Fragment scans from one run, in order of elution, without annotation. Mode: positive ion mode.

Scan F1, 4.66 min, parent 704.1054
peak_mz = [110.072,120.080,129.103,130.049,136.074,141.102,156.080,159.077,159.093,168.083,169.135,185.088,185.166,186.167,187.067,197.126,199.072,199.107,201.087,201.123,211.133,213.083,213.160,216.135,219.080,226.157,227.105,240.130,244.127,304.167,325.150,326.247,554.315,557.332,603.263,644.003]
RelativeIntensity = [68,67,100,34,95,41,23,29,27,31,43,27,94,24,27,27,23,40,22,47,23,27,27,28,29,24,35,23,24,26,22,27,22,24,23,31]

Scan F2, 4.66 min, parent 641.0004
peak_mz = [110.072,120.080,126.055,129.100,136.075,159.093,169.091,183.112,185.096,186.124,200.147,201.125,210.092,213.087,226.155,228.145,231.137,240.098,272.129,280.135,308.709,324.172,353.190,367.196,426.193,440.247,441.257,442.741,452.222,454.737,491.269,492.291,540.331,556.811,602.021,603.024]
RelativeIntensity = [53,20,28,67,34,18,21,31,23,23,20,30,18,18,17,16,18,17,18,15,16,17,15,16,19,17,16,24,16,16,26,18,19,16,100,22]

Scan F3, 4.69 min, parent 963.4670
peak_mz = [120.079,129.103,136.074,138.055,157.130,175.120,183.109,186.076,187.070,197.127,199.109,207.112,216.088,229.124,259.090,276.135,298.185,344.149,358.128,446.272,520.732,546.786,603.836,616.377,691.329,724.383,761.424,787.444,788.448,815.387,821.026,821.356,849.396,858.472,859.466,943.445]
RelativeIntensity = [36,50,25,36,24,21,22,22,21,31,25,25,24,24,26,23,22,26,24,48,24,25,22,27,24,22,22,83,33,25,23,27,24,100,41,23]

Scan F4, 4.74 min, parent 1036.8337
peak_mz = [110.067,167.086,186.078,187.068,201.088,204.085,212.100,235.105,240.135,270.118,288.110,295.132,300.152,316.111,327.170,359.243,387.152,443.171,446.272,500.226,503.285,616.371,717.294,721.617,730.410,731.415,787.444,789.435,843.819,858.472,859.475,878.955,893.400,916.901,1005.552,1036.839]
RelativeIntensity = [35,33,40,39,28,36,46,33,28,28,28,39,48,36,28,53,34,28,47,29,32,34,49,29,40,28,100,39,28,42,43,28,28,30,39,28]

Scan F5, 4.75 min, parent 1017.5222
peak_mz = [129.101,136.072,169.095,171.111,184.160,191.103,199.107,213.866,229.117,262.136,270.145,281.120,283.138,288.116,294.180,306.139,332.196,341.181,359.191,360.193,385.181,403.240,430.162,444.179,464.243,496.277,617.291,619.281,641.401,669.381,683.330,814.416,815.406,827.432,927.483,928.494]
RelativeIntensity = [13,8,44,7,7,20,9,7,7,7,19,7,7,7,7,7,11,13,100,22,7,7,9,11,8,9,7,6,6,10,6,9,7,14,11,8]

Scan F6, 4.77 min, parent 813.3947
peak_mz = [101.071,105.067,110.070,129.065,129.101,156.077,159.092,169.097,181.059,183.151,185.092,213.086,215.139,216.097,225.101,233.124,240.097,243.129,256.142,268.163,275.122,284.129,293.136,323.138,327.128,344.156,345.158,395.156,422.213,450.207,451.203,593.267,605.280,606.279,693.836,705.348]
RelativeIntensity = [13,18,17,11,12,30,13,13,12,17,15,33,9,100,10,12,10,10,14,14,10,23,10,15,17,37,15,11,12,12,10,9,23,16,14,11]

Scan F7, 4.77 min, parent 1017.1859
peak_mz = [91.052,129.101,136.076,147.077,169.095,171.107,186.124,187.104,191.104,201.121,204.087,219.163,226.107,242.148,270.146,272.164,277.126,324.163,325.192,329.145,341.183,359.190,360.192,380.181,403.230,443.168,472.230,472.276,515.271,713.895,726.870,815.407,899.525,927.501,968.695,1014.157]
RelativeIntensity = [14,20,19,13,20,30,19,19,13,17,20,13,17,19,43,19,13,13,14,19,26,100,51,13,16,16,18,27,14,15,13,15,15,15,14,13]

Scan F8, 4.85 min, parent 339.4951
peak_mz = [95.088,110.986,112.099,121.075,127.036,141.053,148.833,158.096,160.996,174.063,176.024,176.941,187.012,203.033,205.067,220.921,226.139,237.895,238.852,243.095,248.082,261.079,269.085,270.038,275.210,277.050,283.041,289.102,295.317,296.051,297.059,306.057,313.183,316.822,323.058,324.068]
RelativeIntensity = [12,10,9,11,10,11,10,9,10,11,33,9,10,58,10,9,12,11,9,10,10,9,10,10,9,24,10,15,15,15,33,10,15,10,10,100]

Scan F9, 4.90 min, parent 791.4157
peak_mz = [110.073,115.087,120.080,129.102,130.067,143.083,159.090,166.061,171.111,175.120,186.123,200.106,201.122,207.111,209.136,213.087,214.087,226.153,227.101,237.132,240.135,245.075,245.129,251.146,258.147,261.087,344.194,350.215,375.205,416.256,484.247,602.331,643.291,659.345,660.341,729.932]
RelativeIntensity = [23,15,23,67,20,16,42,21,16,19,32,15,19,15,19,22,16,21,23,100,17,16,16,17,15,15,16,21,15,16,15,20,17,48,15,25]

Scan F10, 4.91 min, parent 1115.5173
peak_mz = [120.083,121.081,129.102,131.115,166.086,199.105,204.082,207.111,211.117,225.100,225.123,226.124,240.145,242.150,257.012,262.159,274.100,313.190,332.128,334.146,334.665,335.283,375.235,412.206,472.265,499.227,549.300,620.341,621.329,649.283,672.279,735.356,935.448,991.114,1078.786,1082.489]
RelativeIntensity = [27,26,26,40,17,16,27,26,17,23,34,16,17,100,16,16,17,21,18,19,16,18,16,22,16,16,21,40,21,21,18,23,30,16,17,17]

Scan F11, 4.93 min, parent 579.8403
peak_mz = [89.062,110.072,118.047,120.079,129.102,130.086,133.086,136.075,144.078,146.062,147.080,159.092,166.087,167.088,177.113,188.099,201.126,217.139,228.136,228.172,230.131,270.139,280.172,290.161,321.214,332.124,337.174,341.236,355.170,375.197,386.696,397.231,419.287,488.787,513.309,548.257]
RelativeIntensity = [33,98,31,74,100,52,56,59,62,34,35,49,79,33,90,45,48,39,44,35,37,30,31,31,43,31,34,33,43,38,35,33,34,31,30,48]

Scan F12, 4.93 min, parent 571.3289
peak_mz = [110.072,120.080,129.102,131.071,133.085,136.076,141.097,166.088,169.096,175.074,176.110,177.113,185.088,195.117,200.141,209.100,213.082,226.115,226.153,236.152,242.188,251.144,270.153,276.174,280.138,281.143,285.131,287.140,308.168,330.130,350.191,356.219,365.236,393.222,476.258,561.298]
RelativeIntensity = [100,53,27,18,23,15,20,16,31,13,18,17,19,14,17,18,14,16,20,15,15,18,15,16,59,22,13,15,18,15,13,15,19,24,18,14]

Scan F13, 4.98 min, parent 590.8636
peak_mz = [102.070,104.075,110.070,122.072,129.102,131.084,133.084,143.080,144.078,146.091,166.090,170.063,171.115,177.112,185.089,205.089,217.082,221.141,226.155,277.132,300.207,308.213,331.201,356.168,375.200,384.713,395.231,420.227,421.194,435.833,465.754,478.245,546.313,569.282,572.374,581.723]
RelativeIntensity = [17,19,39,31,18,20,100,20,31,20,33,17,17,83,20,19,21,23,23,22,17,18,21,19,18,17,18,18,19,24,18,18,19,17,18,22]

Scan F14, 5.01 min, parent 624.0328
peak_mz = [477.987,540.004,622.029]
RelativeIntensity = [5,11,100]

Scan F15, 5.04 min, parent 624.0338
peak_mz = [540.005,622.029]
RelativeIntensity = [11,100]

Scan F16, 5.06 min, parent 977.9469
peak_mz = [102.054,104.054,129.101,148.060,199.070,217.083,225.098,226.081,243.107,243.133,259.094,279.099,400.218,429.192,446.707,447.206,458.192,492.708,501.710,557.222,557.724,558.232,566.229,614.311,615.765,616.263,616.761,672.811,673.255,745.349,802.295,803.296,892.406,893.407,894.409,915.388]
RelativeIntensity = [28,20,59,56,26,34,31,22,24,33,23,100,32,28,60,30,22,40,24,44,22,32,23,21,44,23,24,20,41,24,68,28,61,34,20,42]

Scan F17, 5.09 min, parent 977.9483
peak_mz = [101.070,102.054,110.071,129.103,148.060,199.072,215.140,217.084,226.114,240.131,243.108,243.139,244.092,245.080,259.089,279.099,316.151,342.202,349.179,358.161,400.220,446.706,492.703,493.216,497.241,557.224,557.726,558.223,614.315,615.763,616.269,673.258,745.344,802.296,892.404,893.398]
RelativeIntensity = [52,44,36,52,100,34,59,44,33,50,47,35,43,38,46,89,35,40,35,39,41,72,88,40,33,49,33,52,37,67,36,39,36,98,49,67]

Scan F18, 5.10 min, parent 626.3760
peak_mz = [102.066,129.102,133.087,177.112,226.150,478.988,512.280,540.000,541.007,542.006,559.012,622.029,623.030,624.032]
RelativeIntensity = [6,7,5,6,4,8,4,4,13,4,4,6,100,38]

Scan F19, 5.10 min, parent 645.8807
peak_mz = [103.060,110.070,115.088,120.081,129.102,133.086,136.075,144.077,159.092,166.090,167.085,172.112,175.103,177.111,178.112,186.098,188.104,197.138,201.126,203.065,213.092,221.135,226.113,226.156,227.105,235.121,239.125,265.837,267.117,270.111,285.129,334.171,360.158,374.163,634.333,644.005]
RelativeIntensity = [42,52,35,89,100,46,36,63,39,78,28,33,27,74,29,32,28,30,37,35,43,33,55,30,53,45,30,30,35,35,49,32,34,38,30,55]

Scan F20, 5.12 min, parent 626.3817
peak_mz = [120.079,129.102,226.157,331.952,415.980,477.990,478.995,540.013,541.010,542.016,560.025,622.026,623.033,624.036]
RelativeIntensity = [5,4,5,4,5,6,6,4,10,6,5,6,100,41]

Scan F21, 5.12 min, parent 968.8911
peak_mz = [110.069,120.083,126.059,129.102,130.051,136.075,138.056,141.104,147.075,167.083,173.097,185.128,186.079,195.120,200.139,204.088,212.103,213.110,221.090,227.113,272.099,273.082,280.166,310.144,324.154,325.187,357.178,371.199,471.258,472.262,572.218,584.340,673.333,882.488,926.442,968.879]
RelativeIntensity = [24,40,30,51,28,24,40,31,43,26,28,33,26,22,24,24,46,42,23,27,25,24,31,23,30,41,25,28,100,24,32,32,30,43,25,46]

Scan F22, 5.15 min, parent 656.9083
peak_mz = [102.060,110.073,117.007,126.053,129.069,129.102,132.080,133.086,136.079,146.099,147.114,155.084,155.102,157.059,159.094,171.110,177.111,185.100,187.070,187.107,188.103,188.145,199.125,210.160,213.086,221.136,245.109,263.146,265.166,284.125,287.140,309.194,325.224,573.267,582.336,637.329]
RelativeIntensity = [27,19,18,22,17,100,24,61,24,23,22,19,27,21,20,26,43,20,19,23,21,19,24,21,21,23,23,30,20,21,18,21,18,25,19,22]

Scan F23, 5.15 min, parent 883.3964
peak_mz = [129.104,147.111,158.045,159.090,185.096,185.131,201.124,203.068,226.115,231.061,250.125,256.168,273.072,298.139,342.095,360.104,388.100,389.102,438.185,473.189,474.191,501.182,502.187,572.221,573.228,574.221,582.240,643.258,644.260,645.260,696.280,756.342,757.347,811.311,812.313,855.409]
RelativeIntensity = [23,12,37,12,9,10,16,12,10,33,21,14,38,11,10,9,79,15,11,38,16,100,23,96,28,10,16,55,24,10,22,20,19,22,26,25]

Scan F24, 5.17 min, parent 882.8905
peak_mz = [102.057,110.071,129.102,130.064,136.076,147.112,158.044,201.122,217.084,231.062,250.121,273.071,342.093,344.149,355.158,388.097,389.112,413.209,438.182,473.185,474.186,481.270,501.184,502.183,572.216,573.221,582.237,643.257,644.260,696.280,756.341,757.346,792.365,811.311,855.407,856.400]
RelativeIntensity = [15,17,31,12,18,16,12,18,11,33,15,38,10,14,17,100,22,11,29,37,12,12,79,25,76,26,17,53,13,19,20,11,11,27,11,13]

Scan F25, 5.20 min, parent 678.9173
peak_mz = [110.069,120.082,124.082,129.104,131.085,133.085,144.074,145.098,146.093,155.098,156.074,166.088,173.129,177.111,179.116,183.112,199.113,200.102,200.133,207.112,217.133,221.146,226.153,229.118,237.125,270.108,279.099,297.158,301.090,371.162,472.243,500.255,534.286,550.265,622.026,656.028]
RelativeIntensity = [26,28,39,23,21,50,26,27,18,37,22,23,25,100,21,19,26,19,20,22,22,24,23,25,30,26,23,21,18,20,19,22,19,25,23,19]

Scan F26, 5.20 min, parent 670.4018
peak_mz = [102.066,110.070,120.082,121.083,129.101,130.064,133.085,136.073,152.053,159.094,171.110,177.111,187.073,195.117,201.124,212.113,217.136,223.161,227.102,241.078,242.142,266.152,278.143,323.169,343.160,411.209,411.276,540.017,544.312,557.250,601.317,609.347,619.310,622.026,623.031,668.359]
RelativeIntensity = [24,22,34,17,44,19,31,18,32,22,17,32,20,21,29,21,17,19,33,18,18,20,23,24,17,19,19,20,18,19,22,18,18,100,61,19]

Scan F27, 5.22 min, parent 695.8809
peak_mz = [114.054,120.080,129.102,133.085,166.085,171.112,175.114,183.076,183.151,201.084,213.084,216.135,240.098,241.099,242.185,244.127,258.108,260.086,265.153,272.124,315.163,329.181,331.160,357.174,358.179,359.155,360.152,393.250,428.212,429.216,430.201,430.219,458.224,501.270,600.326,692.891]
RelativeIntensity = [10,18,43,15,12,10,8,31,8,10,9,16,55,11,25,17,100,19,10,8,9,19,10,40,8,27,8,14,39,9,8,9,9,9,8,11]

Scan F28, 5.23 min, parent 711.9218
peak_mz = [102.053,110.071,120.080,129.103,130.050,133.087,134.087,144.077,157.059,159.092,166.089,173.090,173.130,175.070,175.093,177.110,185.090,188.104,199.070,200.138,210.116,211.105,214.117,215.135,217.081,226.117,231.122,235.112,237.134,240.138,244.089,249.091,312.159,420.224,655.362,690.379]
RelativeIntensity = [15,38,39,100,22,44,18,49,14,41,26,20,28,14,13,44,24,15,23,17,15,15,14,14,25,14,19,15,25,15,16,14,14,14,14,15]

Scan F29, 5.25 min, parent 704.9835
peak_mz = [102.057,104.055,110.073,120.083,129.105,136.078,149.077,157.099,175.122,183.117,186.127,187.147,195.116,197.132,201.127,203.069,209.096,214.158,215.143,240.139,242.154,243.084,244.096,251.154,260.111,261.114,261.163,300.125,304.119,373.195,383.162,453.810,602.359,604.394,668.919,669.420]
RelativeIntensity = [13,20,16,18,100,34,28,19,17,10,29,42,11,13,19,17,12,13,28,12,12,12,18,12,66,11,12,22,13,20,13,10,11,14,19,18]

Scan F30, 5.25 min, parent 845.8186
peak_mz = [104.055,120.082,129.104,136.078,149.077,175.122,185.095,186.127,187.147,197.132,200.143,201.127,203.071,215.143,217.140,229.121,242.153,243.085,243.140,244.096,260.111,261.113,261.164,300.124,344.185,373.196,401.175,428.254,520.266,604.896,668.917,669.421,732.966,733.469,796.994,797.499]
RelativeIntensity = [32,19,94,37,38,20,14,16,50,13,11,23,13,34,14,17,15,15,15,19,100,15,12,26,14,37,19,12,16,11,21,17,19,16,14,12]

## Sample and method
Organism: Homo sapiens
Mass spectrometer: maXis
Preparation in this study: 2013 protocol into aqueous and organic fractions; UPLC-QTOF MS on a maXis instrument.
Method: aqueous extract, maXis
Material: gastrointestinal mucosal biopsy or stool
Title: Human dataset
Accession: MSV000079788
